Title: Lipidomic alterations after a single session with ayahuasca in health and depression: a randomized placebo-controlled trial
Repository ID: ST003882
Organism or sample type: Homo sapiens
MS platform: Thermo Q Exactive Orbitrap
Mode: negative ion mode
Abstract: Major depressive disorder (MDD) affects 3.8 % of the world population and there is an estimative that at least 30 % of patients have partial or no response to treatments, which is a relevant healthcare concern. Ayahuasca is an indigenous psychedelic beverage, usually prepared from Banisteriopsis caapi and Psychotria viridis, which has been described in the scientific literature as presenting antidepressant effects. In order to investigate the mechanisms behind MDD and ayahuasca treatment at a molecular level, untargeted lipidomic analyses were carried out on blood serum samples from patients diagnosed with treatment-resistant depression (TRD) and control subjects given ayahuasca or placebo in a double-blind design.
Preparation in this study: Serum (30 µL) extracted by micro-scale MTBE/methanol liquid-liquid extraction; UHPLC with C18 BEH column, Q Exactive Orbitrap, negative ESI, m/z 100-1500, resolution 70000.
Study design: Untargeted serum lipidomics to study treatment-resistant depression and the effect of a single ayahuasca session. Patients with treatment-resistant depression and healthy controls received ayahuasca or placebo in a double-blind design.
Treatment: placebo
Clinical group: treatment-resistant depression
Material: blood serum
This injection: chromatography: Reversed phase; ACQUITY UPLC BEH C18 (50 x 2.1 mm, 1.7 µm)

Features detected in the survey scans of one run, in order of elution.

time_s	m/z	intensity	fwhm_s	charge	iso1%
628	290.8836	2.7e5	17	-	-
628	465.3518	2.3e5	20	-	-
628	382.9153	2.3e5	7	-	-
629	315.9275	3.6e5	42	-	-
629	336.9520	3.6e5	31	-	-
629	471.2815	3.5e5	16	-	-
629	294.8884	3.4e5	36	-	-
629	183.0331	2.8e5	31	-	-
629	437.0256	2.7e5	28	-	-
629	203.9827	2.7e5	57	-	-
629	693.2471	2.2e5	11	-	-
629	377.0040	2.2e5	5	-	-
629	431.2285	2.1e5	32	-	-
629	390.8431	1.9e5	11	-	-
629	868.6065	3.3e5	11	-	-
629	194.9886	2.4e5	8	-	-
629	101.0608	2.4e5	28	-	-
630	621.2077	4.1e5	20	-	-
630	663.6294	3.4e5	16	-	-
630	375.2938	3.2e5	42	-	-
630	597.2175	3.2e5	15	-	-
630	689.5579	3.0e5	54	-	-
630	617.2686	2.3e5	19	-	-
630	469.0292	2.0e5	12	-	-
630	201.0769	1.9e5	4	-	-
631	285.0264	4.1e5	20	-	-
631	711.3425	2.9e5	16	-	-
631	459.3274	2.9e5	23	-	-
631	464.0157	2.9e5	5	-	-
631	421.2038	2.3e5	6	-	-
631	603.3237	2.1e5	3	-	-
631	124.8477	1.9e5	14	-	-
631	271.1190	2.5e5	7	-	-
631	331.1763	2.4e5	6	-	-
632	478.9341	4.4e5	48	-	-
632	561.4526	3.9e5	11	-	-
632	412.9505	3.9e5	55	-	-
632	216.0045	3.3e5	17	-	-
632	402.9975	3.3e5	18	-	-
632	328.8848	3.0e5	28	-	-
632	275.0264	3.0e5	48	-	-
632	314.8735	2.7e5	26	-	-
632	202.9970	2.5e5	10	-	-
632	632.8428	2.3e5	6	-	-
632	330.9472	2.3e5	6	-	-
632	112.9825	1.9e5	12	-	-
632	146.0248	1.9e5	9	-	-
632	445.2433	1.7e5	9	-	-
633	196.9944	4.2e5	52	-	-
633	465.3353	3.9e5	6	-	-
633	509.3588	3.4e5	4	-	-
633	733.5665	3.3e5	29	-	-
633	790.5610	3.0e5	27	-	-
633	534.8209	2.7e5	8	-	-
633	437.2765	2.5e5	8	-	-
633	135.0452	2.1e5	5	-	-
634	535.3857	4.2e5	24	-	-
634	674.3494	3.8e5	33	-	-
634	496.8905	3.4e5	41	-	-
634	156.0013	3.2e5	48	-	-
634	442.9800	3.1e5	46	-	-
634	717.3379	3.1e5	11	-	-
634	243.1602	2.2e5	11	-	-
634	430.8355	2.0e5	9	-	-
634	211.1340	1.9e5	7	-	-
634	255.9489	4.0e5	43	-	-
634	517.3011	3.7e5	24	-	-
634	621.4739	3.1e5	14	-	-
634	319.0340	2.8e5	39	-	-
634	339.3268	2.8e5	14	-	-
634	547.2614	2.6e5	6	-	-
634	141.0614	2.5e5	21	-	-
634	316.9246	2.5e5	24	-	-
634	313.9311	2.0e5	5	-	-
634	209.9342	1.8e5	4	-	-
635	302.9991	3.9e5	75	-	-
635	750.3044	3.7e5	29	-	-
635	445.2577	3.7e5	18	-	-
635	707.6565	3.0e5	6	-	-
635	548.3145	2.9e5	4	-	-
635	269.0133	2.7e5	11	-	-
635	376.8915	2.5e5	21	-	-
635	239.1285	2.3e5	15	-	-
635	364.8892	2.3e5	6	-	-
636	550.8401	3.6e5	35	-	-
636	372.8865	3.1e5	41	-	-
636	187.0977	2.8e5	10	-	-
636	378.9853	2.6e5	13	-	-
636	686.5691	2.6e5	13	-	-
636	698.3287	1.7e5	6	-	-
636	413.2203	1.7e5	8	-	-
636	448.9972	4.3e5	38	-	-
636	209.0044	3.9e5	21	-	-
636	224.0234	3.6e5	21	-	-
636	396.8766	3.2e5	51	-	-
636	224.9930	3.2e5	10	-	-
636	491.2458	2.9e5	13	-	-
636	353.9293	2.9e5	26	-	-
636	360.0171	2.5e5	16	-	-
636	389.1820	2.4e5	13	-	-
